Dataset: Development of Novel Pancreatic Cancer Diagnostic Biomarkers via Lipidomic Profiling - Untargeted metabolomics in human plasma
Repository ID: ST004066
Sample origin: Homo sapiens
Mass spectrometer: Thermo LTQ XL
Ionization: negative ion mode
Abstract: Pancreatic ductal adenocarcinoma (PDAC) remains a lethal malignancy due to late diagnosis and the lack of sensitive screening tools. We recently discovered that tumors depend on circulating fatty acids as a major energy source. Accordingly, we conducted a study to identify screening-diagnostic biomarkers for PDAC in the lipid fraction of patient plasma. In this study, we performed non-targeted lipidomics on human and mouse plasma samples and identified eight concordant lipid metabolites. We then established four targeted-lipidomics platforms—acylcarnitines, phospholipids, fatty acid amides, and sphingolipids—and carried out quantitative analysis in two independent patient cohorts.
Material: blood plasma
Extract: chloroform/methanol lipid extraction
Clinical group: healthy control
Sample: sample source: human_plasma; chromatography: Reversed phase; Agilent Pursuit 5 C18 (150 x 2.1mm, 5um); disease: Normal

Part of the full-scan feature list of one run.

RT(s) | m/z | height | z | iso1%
398 | 251.1 | 1.7e4 | - | -
398 | 91.0 | 1.9e4 | - | -
398 | 239.1 | 1.6e4 | - | -
403 | 747.6 | 2.3e5 | 1 | 42
403 | 737.5 | 1.0e4 | - | -
404 | 395.4 | 1.0e4 | - | -
407 | 850.6 | 7.1e4 | - | -
410 | 851.6 | 4.1e4 | 1 | 29
410 | 762.5 | 1.4e4 | - | -
413 | 776.5 | 1.6e4 | - | -
417 | 582.5 | 1.2e4 | - | -
419 | 826.6 | 1.1e5 | 1 | 42
423 | 852.6 | 1.2e4 | - | -
428 | 802.6 | 1.3e5 | 1 | 46
430 | 251.1 | 1.8e4 | - | -
433 | 746.5 | 1.9e4 | - | -
435 | 173.1 | 5.7e4 | - | -
435 | 187.1 | 3.2e4 | - | -
435 | 215.2 | 2.6e4 | - | -
435 | 138.0 | 1.7e4 | - | -
439 | 852.6 | 2.0e4 | - | -
441 | 828.6 | 4.9e4 | - | -
443 | 829.6 | 2.7e4 | - | -
444 | 722.5 | 4.9e5 | 1 | 43
445 | 327.3 | 3.2e4 | - | -
446 | 299.3 | 3.1e4 | - | -
446 | 395.4 | 5.3e4 | - | -
446 | 409.4 | 4.6e4 | - | -
446 | 423.4 | 4.2e4 | - | -
446 | 271.2 | 3.1e4 | - | -
446 | 437.4 | 3.0e4 | - | -
446 | 257.2 | 2.9e4 | - | -
446 | 285.2 | 2.9e4 | - | -
446 | 313.3 | 2.7e4 | - | -
446 | 355.3 | 2.6e4 | - | -
447 | 748.5 | 3.8e5 | 1 | 49
447 | 381.4 | 5.5e4 | - | -
447 | 341.3 | 2.9e4 | - | -
447 | 453.4 | 2.8e4 | - | -
448 | 113.0 | 4.4e5 | - | -
449 | 698.5 | 5.7e4 | - | -
450 | 243.2 | 3.6e4 | - | -
450 | 285.2 | 2.6e4 | - | -
450 | 313.3 | 2.5e4 | - | -
451 | 187.1 | 3.5e4 | - | -
451 | 201.1 | 2.4e4 | - | -
452 | 299.3 | 2.2e4 | - | -
454 | 229.2 | 3.5e4 | - | -
454 | 201.1 | 3.3e4 | - | -
454 | 243.2 | 3.0e4 | - | -
454 | 293.2 | 1.8e4 | - | -
455 | 173.1 | 6.8e4 | - | -
455 | 257.2 | 3.2e4 | - | -
456 | 187.1 | 4.2e4 | - | -
456 | 159.1 | 2.9e4 | - | -
456 | 138.0 | 2.2e4 | - | -
458 | 775.6 | 4.3e4 | 1 | 50
461 | 778.6 | 1.6e4 | - | -
463 | 878.6 | 2.2e4 | 1 | 52
466 | 806.6 | 1.4e4 | - | -
466 | 748.5 | 9.3e3 | - | -
468 | 804.6 | 1.1e5 | 1 | 46
476 | 854.6 | 5.9e4 | 1 | 50
481 | 239.1 | 1.8e4 | - | -
485 | 91.0 | 1.3e4 | - | -
486 | 250.1 | 1.2e5 | 1 | 16
486 | 830.6 | 9.9e4 | 1 | 49
494 | 173.1 | 8.0e4 | - | -
494 | 201.1 | 3.9e4 | - | -
494 | 243.2 | 2.8e4 | - | -
495 | 774.5 | 2.0e4 | - | -
497 | 201.1 | 5.1e4 | - | -
497 | 215.2 | 3.9e4 | - | -
500 | 173.1 | 9.7e4 | - | -
500 | 229.2 | 5.2e4 | - | -
500 | 201.1 | 5.0e4 | - | -
500 | 243.2 | 4.0e4 | - | -
500 | 213.0 | 2.5e4 | - | -
500 | 169.0 | 2.3e4 | - | -
501 | 341.3 | 1.9e4 | - | -
504 | 750.5 | 6.1e4 | 1 | 48
510 | 856.6 | 4.3e4 | 1 | 61
510 | 239.1 | 1.8e4 | - | -
510 | 251.1 | 1.7e4 | - | -
514 | 173.1 | 8.5e4 | - | -
516 | 327.3 | 2.3e4 | - | -
517 | 215.2 | 4.7e4 | - | -
518 | 173.1 | 1.2e5 | - | -
518 | 187.1 | 7.8e4 | - | -
518 | 201.1 | 6.2e4 | - | -
518 | 159.1 | 5.0e4 | - | -
518 | 145.1 | 4.9e4 | - | -
518 | 243.2 | 4.9e4 | - | -
518 | 131.1 | 2.5e4 | - | -
518 | 293.2 | 2.5e4 | - | -
520 | 215.2 | 4.6e4 | - | -
523 | 173.1 | 1.2e5 | - | -
523 | 201.1 | 6.0e4 | - | -
523 | 243.2 | 4.5e4 | - | -
523 | 181.0 | 2.6e4 | - | -
523 | 341.3 | 2.0e4 | - | -
523 | 103.0 | 1.9e4 | - | -
524 | 215.2 | 4.6e4 | - | -
528 | 173.1 | 9.0e4 | - | -
532 | 803.6 | 3.7e4 | 1 | 48
536 | 173.1 | 7.9e4 | - | -
540 | 169.0 | 2.0e4 | - | -
540 | 251.1 | 1.5e4 | - | -
543 | 832.6 | 4.1e4 | 1 | 44
543 | 829.6 | 1.8e4 | - | -
543 | 239.1 | 1.5e4 | - | -
545 | 855.7 | 2.2e4 | - | -
554 | 243.2 | 4.6e4 | - | -
555 | 173.1 | 1.2e5 | - | -
557 | 243.2 | 4.3e4 | - | -
559 | 173.1 | 1.3e5 | - | -
559 | 201.1 | 6.6e4 | - | -
559 | 243.2 | 5.0e4 | - | -
562 | 201.1 | 6.7e4 | - | -
562 | 243.2 | 5.8e4 | - | -
562 | 157.0 | 2.7e4 | - | -
563 | 215.2 | 5.0e4 | - | -
563 | 327.3 | 2.6e4 | - | -
566 | 213.0 | 2.1e4 | - | -
567 | 201.1 | 6.3e4 | - | -
567 | 243.2 | 5.0e4 | - | -
567 | 139.0 | 2.2e4 | - | -
568 | 175.0 | 2.1e4 | - | -
575 | 243.2 | 4.4e4 | - | -
582 | 215.2 | 4.5e4 | - | -
583 | 243.2 | 5.3e4 | - | -
583 | 201.1 | 6.1e4 | - | -
583 | 293.2 | 2.9e4 | - | -
589 | 215.2 | 4.8e4 | - | -
596 | 201.1 | 5.4e4 | - | -
596 | 215.2 | 4.4e4 | - | -
597 | 243.2 | 4.4e4 | - | -
599 | 201.1 | 5.6e4 | - | -
605 | 201.1 | 6.1e4 | - | -
606 | 113.0 | 3.3e5 | - | -
606 | 103.0 | 5.9e4 | - | -
606 | 130.0 | 4.7e4 | - | -
606 | 157.0 | 2.1e4 | - | -
607 | 139.0 | 2.5e4 | - | -
607 | 181.0 | 6.4e4 | - | -
607 | 257.2 | 5.3e4 | - | -
607 | 249.0 | 5.3e4 | - | -
607 | 243.2 | 5.0e4 | - | -
613 | 175.0 | 3.2e4 | - | -
615 | 215.2 | 4.6e4 | - | -
615 | 243.2 | 4.5e4 | - | -
622 | 857.7 | 3.6e4 | - | -
622 | 831.7 | 3.4e4 | 1 | 50
625 | 858.7 | 1.9e4 | - | -
626 | 251.1 | 1.4e4 | - | -
627 | 239.1 | 1.2e4 | - | -
632 | 159.1 | 3.6e4 | - | -
633 | 215.2 | 4.2e4 | - | -
633 | 327.3 | 2.6e4 | - | -
633 | 131.1 | 2.2e4 | - | -
633 | 341.3 | 2.0e4 | - | -
642 | 173.1 | 1.1e5 | - | -
642 | 201.1 | 6.5e4 | - | -
642 | 243.2 | 5.0e4 | - | -
642 | 215.2 | 4.7e4 | - | -
642 | 138.0 | 2.9e4 | - | -
642 | 293.2 | 2.8e4 | - | -
651 | 666.6 | 5.0e4 | - | -
651 | 656.6 | 4.6e4 | - | -
651 | 682.6 | 4.0e4 | - | -
651 | 692.6 | 3.7e4 | - | -
652 | 683.6 | 2.9e4 | - | -
658 | 243.2 | 5.0e4 | - | -
660 | 293.2 | 2.6e4 | - | -
664 | 139.0 | 2.7e4 | - | -
665 | 243.2 | 5.1e4 | - | -
666 | 327.3 | 2.4e4 | - | -
670 | 243.2 | 4.6e4 | - | -
670 | 215.2 | 4.0e4 | - | -
675 | 201.1 | 5.3e4 | - | -
680 | 201.1 | 5.2e4 | - | -
684 | 201.1 | 5.4e4 | - | -
685 | 215.2 | 3.9e4 | - | -
689 | 215.2 | 4.1e4 | - | -
694 | 327.3 | 2.2e4 | - | -
696 | 243.2 | 4.8e4 | - | -
710 | 680.6 | 2.7e4 | - | -
711 | 670.6 | 5.6e4 | 1 | 45
715 | 170.9 | 2.2e4 | - | -
716 | 130.0 | 6.0e4 | - | -
717 | 105.0 | 2.6e4 | - | -
721 | 238.9 | 3.0e4 | - | -
721 | 213.0 | 2.7e4 | - | -
732 | 139.0 | 3.4e4 | - | -
739 | 243.2 | 4.9e4 | - | -
739 | 187.1 | 3.8e4 | - | -
740 | 285.2 | 4.2e4 | - | -
740 | 313.3 | 3.2e4 | - | -
742 | 271.2 | 4.2e4 | - | -
743 | 229.2 | 6.5e4 | - | -
743 | 201.1 | 6.2e4 | - | -
743 | 257.2 | 5.5e4 | - | -
743 | 243.2 | 5.2e4 | - | -
743 | 215.2 | 4.7e4 | - | -
743 | 159.1 | 3.8e4 | - | -
743 | 299.3 | 3.6e4 | - | -
743 | 327.3 | 3.3e4 | - | -
743 | 341.3 | 2.4e4 | - | -
748 | 215.2 | 4.3e4 | - | -
748 | 293.2 | 2.8e4 | - | -
757 | 201.1 | 5.4e4 | - | -
759 | 243.2 | 4.6e4 | - | -
764 | 201.1 | 6.1e4 | - | -
764 | 243.2 | 5.6e4 | - | -
778 | 684.6 | 1.1e5 | 1 | 40
778 | 694.6 | 5.0e4 | - | -
781 | 686.6 | 3.1e4 | - | -
781 | 316.9 | 2.3e4 | - | -
781 | 711.6 | 3.0e4 | - | -
788 | 187.1 | 4.8e4 | - | -
788 | 170.9 | 2.4e4 | - | -
796 | 327.3 | 2.2e4 | - | -
806 | 187.1 | 6.1e4 | - | -
819 | 187.1 | 6.0e4 | - | -
819 | 159.1 | 3.9e4 | - | -
825 | 213.0 | 2.6e4 | - | -
825 | 170.9 | 2.4e4 | - | -
852 | 187.1 | 5.6e4 | - | -
862 | 159.1 | 2.8e4 | - | -
863 | 213.0 | 2.6e4 | - | -
871 | 187.1 | 5.8e4 | - | -
886 | 159.1 | 2.8e4 | - | -
888 | 243.2 | 4.3e4 | - | -
898 | 187.1 | 5.2e4 | - | -
903 | 159.1 | 3.4e4 | - | -
905 | 187.1 | 6.1e4 | - | -
905 | 215.2 | 4.6e4 | - | -
905 | 299.3 | 3.5e4 | - | -
905 | 313.3 | 3.2e4 | - | -
905 | 213.0 | 2.6e4 | - | -
908 | 243.2 | 4.9e4 | - | -
918 | 316.9 | 2.9e4 | - | -
925 | 243.2 | 4.2e4 | - | -
927 | 327.3 | 2.6e4 | - | -
927 | 316.9 | 2.4e4 | - | -
946 | 243.2 | 4.8e4 | - | -
965 | 327.3 | 2.5e4 | - | -
1006 | 213.0 | 2.6e4 | - | -
1022 | 139.0 | 4.8e4 | - | -
1027 | 147.0 | 1.2e5 | - | -
1027 | 119.9 | 7.6e4 | - | -
1027 | 62.0 | 2.5e4 | - | -
1032 | 92.9 | 3.5e4 | - | -
1033 | 94.9 | 3.6e4 | - | -
1044 | 238.9 | 1.5e5 | - | -
1044 | 306.9 | 9.9e4 | - | -
1044 | 105.0 | 8.6e4 | - | -
1045 | 316.9 | 1.2e5 | - | -
1047 | 249.0 | 2.6e5 | - | -
1047 | 310.9 | 1.1e5 | - | -
1047 | 295.0 | 1.1e5 | - | -
1047 | 362.9 | 6.7e4 | - | -
1049 | 227.0 | 2.7e5 | - | -
1049 | 216.9 | 1.3e5 | - | -
1052 | 288.9 | 1.7e5 | - | -
1052 | 278.9 | 9.9e4 | - | -
1052 | 273.0 | 9.8e4 | - | -
1052 | 304.9 | 9.7e4 | - | -
1052 | 161.0 | 8.2e4 | - | -
1052 | 159.0 | 5.0e5 | - | -
1052 | 148.9 | 1.9e5 | - | -
1052 | 170.9 | 1.1e5 | - | -
1052 | 166.9 | 9.6e4 | - | -
1052 | 150.9 | 8.4e4 | - | -
1052 | 191.9 | 8.1e4 | - | -
1053 | 168.8 | 6.5e4 | - | -
1056 | 91.0 | 2.8e5 | - | -
1057 | 154.9 | 6.6e4 | - | -
1065 | 91.0 | 7.3e5 | - | -
1065 | 147.0 | 1.6e5 | - | -
1066 | 119.9 | 1.6e5 | - | -
1070 | 94.9 | 9.2e4 | - | -
1070 | 92.9 | 8.8e4 | - | -
1075 | 91.0 | 3.6e5 | - | -
1077 | 169.0 | 4.0e4 | - | -
1091 | 91.0 | 5.0e5 | - | -
1094 | 91.0 | 1.2e6 | - | -
1094 | 170.9 | 1.8e5 | - | -
1097 | 169.0 | 4.8e4 | - | -
1103 | 91.0 | 8.8e5 | - | -
1121 | 166.9 | 6.6e4 | - | -
1131 | 91.0 | 8.7e5 | - | -
1140 | 169.0 | 5.2e4 | - | -
1141 | 91.0 | 1.4e6 | - | -
1141 | 166.9 | 5.1e4 | - | -
1142 | 134.9 | 5.8e4 | - | -
1146 | 187.1 | 5.3e4 | - | -
1152 | 91.0 | 5.4e5 | - | -
1162 | 89.0 | 6.5e4 | - | -
1166 | 119.9 | 6.1e4 | - | -
1167 | 91.0 | 1.1e6 | - | -
1167 | 134.9 | 6.8e4 | - | -
1171 | 91.0 | 4.6e5 | - | -
1178 | 134.9 | 5.7e4 | - | -
1183 | 187.1 | 5.4e4 | - | -
1186 | 89.0 | 5.3e4 | - | -
1188 | 91.0 | 1.8e6 | - | -
1195 | 169.0 | 5.0e4 | - | -
